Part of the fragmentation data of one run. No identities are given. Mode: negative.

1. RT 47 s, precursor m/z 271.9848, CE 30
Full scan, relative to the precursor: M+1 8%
|m/z (Th)|Intensity|
|---|---|
|59.014|46|
|79.957|56|
|96.960|33|
|107.050|135|
|116.928|46|
|187.007|999|
|188.010|94|

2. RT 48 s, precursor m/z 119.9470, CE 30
|m/z (Th)|Intensity|
|---|---|
|59.014|55|
|61.988|999|
|119.947|30|

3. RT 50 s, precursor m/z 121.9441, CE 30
|m/z (Th)|Intensity|
|---|---|
|61.988|999|
|93.035|48|

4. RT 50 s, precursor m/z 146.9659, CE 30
|m/z (Th)|Intensity|
|---|---|
|61.988|999|

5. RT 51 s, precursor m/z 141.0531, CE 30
|m/z (Th)|Intensity|
|---|---|
|59.014|999|

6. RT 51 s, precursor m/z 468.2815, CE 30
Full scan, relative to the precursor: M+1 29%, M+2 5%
|m/z (Th)|Intensity|
|---|---|
|59.014|513|
|60.017|34|
|61.988|999|
|141.017|175|
|370.868|59|
|389.255|40|
|406.289|67|
|407.286|37|

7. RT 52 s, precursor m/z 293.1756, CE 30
|m/z (Th)|Intensity|
|---|---|
|71.014|93|
|96.960|34|
|192.116|35|
|214.914|78|
|220.147|366|
|221.154|999|
|222.158|154|
|232.924|509|
|233.924|93|
|234.921|51|
|236.105|946|
|237.108|163|
|274.881|452|
|275.880|87|
|276.878|77|
|293.177|132|

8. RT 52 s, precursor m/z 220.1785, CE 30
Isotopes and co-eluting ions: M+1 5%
|m/z (Th)|Intensity|
|---|---|
|59.014|186|
|61.988|27|
|123.902|82|
|154.947|41|
|172.958|55|
|178.985|34|
|220.178|999|

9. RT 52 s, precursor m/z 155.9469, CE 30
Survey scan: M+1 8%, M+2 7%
|m/z (Th)|Intensity|
|---|---|
|59.014|999|
|155.947|69|

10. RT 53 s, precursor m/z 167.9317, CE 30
|m/z (Th)|Intensity|
|---|---|
|61.988|720|
|76.970|88|
|82.954|999|
|84.951|96|
|125.097|45|
|149.009|91|
|150.989|45|
|167.932|39|

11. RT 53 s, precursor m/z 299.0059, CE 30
|m/z (Th)|Intensity|
|---|---|
|59.014|999|
|174.992|107|
|217.003|448|
|218.007|30|
|239.059|48|
|297.153|83|
|297.244|37|

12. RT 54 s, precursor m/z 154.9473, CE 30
|m/z (Th)|Intensity|
|---|---|
|59.014|999|
|154.947|830|

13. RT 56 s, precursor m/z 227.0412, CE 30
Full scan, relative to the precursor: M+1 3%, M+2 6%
|m/z (Th)|Intensity|
|---|---|
|59.014|999|
|167.020|34|

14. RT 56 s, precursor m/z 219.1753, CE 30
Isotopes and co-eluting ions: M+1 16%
|m/z (Th)|Intensity|
|---|---|
|59.014|78|
|60.017|6|
|61.988|6|
|154.947|11|
|172.958|14|
|174.992|28|
|175.996|10|
|217.003|15|
|219.175|999|

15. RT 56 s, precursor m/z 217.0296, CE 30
|m/z (Th)|Intensity|
|---|---|
|59.014|999|
|71.014|35|
|89.024|36|
|154.947|401|
|155.947|89|
|156.943|85|
|172.958|66|
|174.992|499|
|196.994|36|
|215.008|31|

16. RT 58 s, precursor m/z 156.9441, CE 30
|m/z (Th)|Intensity|
|---|---|
|59.014|999|
|60.017|46|
|73.029|32|
|115.921|46|
|154.947|316|
|156.943|68|

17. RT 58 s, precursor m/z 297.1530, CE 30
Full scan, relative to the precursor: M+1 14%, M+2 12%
|m/z (Th)|Intensity|
|---|---|
|59.014|647|
|61.988|80|
|154.947|135|
|174.992|113|
|183.012|84|
|215.004|45|
|217.003|466|
|239.060|51|
|297.153|999|

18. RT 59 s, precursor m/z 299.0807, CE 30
|m/z (Th)|Intensity|
|---|---|
|59.014|999|
|154.947|36|
|174.992|119|
|217.003|488|
|218.006|46|
|232.924|51|
|239.060|49|
|297.153|322|
|297.243|38|

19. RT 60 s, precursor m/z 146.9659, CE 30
|m/z (Th)|Intensity|
|---|---|
|61.988|999|

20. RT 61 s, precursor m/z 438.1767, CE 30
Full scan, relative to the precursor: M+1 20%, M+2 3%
|m/z (Th)|Intensity|
|---|---|
|59.014|459|
|60.017|48|
|61.988|999|

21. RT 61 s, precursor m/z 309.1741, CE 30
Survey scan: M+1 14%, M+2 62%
|m/z (Th)|Intensity|
|---|---|
|61.988|128|
|96.960|279|
|274.881|659|
|292.892|377|
|309.174|999|

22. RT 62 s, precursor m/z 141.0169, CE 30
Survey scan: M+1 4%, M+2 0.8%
|m/z (Th)|Intensity|
|---|---|
|59.014|999|

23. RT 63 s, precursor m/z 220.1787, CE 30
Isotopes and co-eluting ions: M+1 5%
|m/z (Th)|Intensity|
|---|---|
|59.014|179|
|91.917|26|
|123.902|60|
|135.030|25|
|154.948|75|
|172.957|63|
|178.985|36|
|220.179|999|

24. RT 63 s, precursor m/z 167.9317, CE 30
|m/z (Th)|Intensity|
|---|---|
|61.988|715|
|76.970|87|
|82.954|999|
|84.951|94|
|94.981|33|
|125.097|47|
|149.009|77|
|150.989|40|
|167.931|38|

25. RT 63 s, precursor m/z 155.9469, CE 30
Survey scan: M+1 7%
|m/z (Th)|Intensity|
|---|---|
|59.014|999|
|155.947|54|

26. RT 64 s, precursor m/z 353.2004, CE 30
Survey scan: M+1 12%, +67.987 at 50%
|m/z (Th)|Intensity|
|---|---|
|59.014|31|
|61.988|35|
|79.957|12|
|96.960|296|
|122.976|18|
|154.947|13|
|172.958|17|
|252.915|30|
|254.907|18|
|255.232|15|
|270.926|28|
|274.881|89|
|275.881|22|
|276.879|16|
|292.891|16|
|316.928|30|
|334.938|18|
|353.200|999|

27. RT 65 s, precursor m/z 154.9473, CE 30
|m/z (Th)|Intensity|
|---|---|
|59.014|999|
|154.947|839|

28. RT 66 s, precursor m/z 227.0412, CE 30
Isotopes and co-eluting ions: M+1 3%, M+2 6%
|m/z (Th)|Intensity|
|---|---|
|59.014|999|
|167.020|33|

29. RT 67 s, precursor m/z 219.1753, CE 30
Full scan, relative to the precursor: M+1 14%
|m/z (Th)|Intensity|
|---|---|
|59.014|81|
|60.017|7|
|61.988|6|
|112.986|5|
|124.942|6|
|154.948|18|
|156.943|7|
|172.958|14|
|174.992|26|
|175.996|9|
|178.986|6|
|217.003|21|
|219.175|999|

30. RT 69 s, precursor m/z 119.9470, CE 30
|m/z (Th)|Intensity|
|---|---|
|59.014|100|
|61.988|999|
|93.035|47|

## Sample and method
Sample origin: Homo sapiens
Mass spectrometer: Thermo Q Exactive Orbitrap
Run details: clinical group: healthy control; treatment: ayahuasca; material: blood serum; sample source: Blood serum; chromatography: Reversed phase; ACQUITY UPLC BEH C18 (50 x 2.1 mm, 1.7 µm)
Study: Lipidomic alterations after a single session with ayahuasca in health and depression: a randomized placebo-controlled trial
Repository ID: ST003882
